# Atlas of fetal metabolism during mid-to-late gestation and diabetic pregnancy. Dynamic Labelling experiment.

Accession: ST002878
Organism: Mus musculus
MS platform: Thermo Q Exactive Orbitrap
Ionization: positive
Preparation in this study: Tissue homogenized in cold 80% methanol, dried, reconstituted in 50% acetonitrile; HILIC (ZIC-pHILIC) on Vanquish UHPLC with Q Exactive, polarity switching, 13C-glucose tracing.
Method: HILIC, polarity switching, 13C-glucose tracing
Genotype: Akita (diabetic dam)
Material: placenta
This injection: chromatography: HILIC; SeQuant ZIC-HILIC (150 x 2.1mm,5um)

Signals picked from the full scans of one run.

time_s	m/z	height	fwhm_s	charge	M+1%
465	280.0907	4.2e4	10	-	-
465	114.0550	3.3e4	20	-	-
465	409.1711	2.0e4	13	-	-
465	133.0969	2.0e4	13	-	-
465	361.1817	1.6e4	13	-	-
465	220.0664	1.5e4	13	-	-
465	130.0973	1.4e4	17	-	-
465	250.8910	1.1e4	13	-	-
465	582.0586	1.1e4	13	-	-
465	255.0637	1.1e4	17	-	-
465	177.0998	9.5e3	13	-	-
465	178.0583	8.6e3	23	-	-
465	146.9253	7.5e3	26	-	-
469	190.0252	6.6e4	13	-	-
469	560.0767	5.5e4	23	-	-
469	533.0764	5.3e4	17	-	-
469	445.1632	5.1e4	36	1	21
469	205.9993	3.2e4	13	-	-
469	175.1074	3.2e4	17	-	-
469	191.0658	2.8e4	24	-	-
469	116.1435	2.6e4	20	-	-
469	212.0070	2.2e4	13	-	-
469	527.0688	2.0e4	13	-	-
469	363.1352	2.0e4	13	-	-
469	378.0699	1.9e4	17	-	-
469	270.0996	1.9e4	17	-	-
469	308.0630	1.5e4	13	-	-
469	141.0655	1.5e4	26	-	-
469	145.0605	1.4e4	27	-	-
469	234.9170	1.3e4	20	-	-
469	245.0604	1.2e4	17	-	-
469	70.0657	1.1e4	13	-	-
469	168.9457	9.8e3	23	-	-
469	184.9194	8.3e3	17	-	-
472	203.1133	4.4e4	17	-	-
472	163.0603	2.3e4	31	-	-
472	264.0386	2.3e4	17	-	-
472	213.0152	1.1e4	37	-	-
472	339.0687	1.0e4	17	-	-
475	76.0398	7.2e4	17	-	-
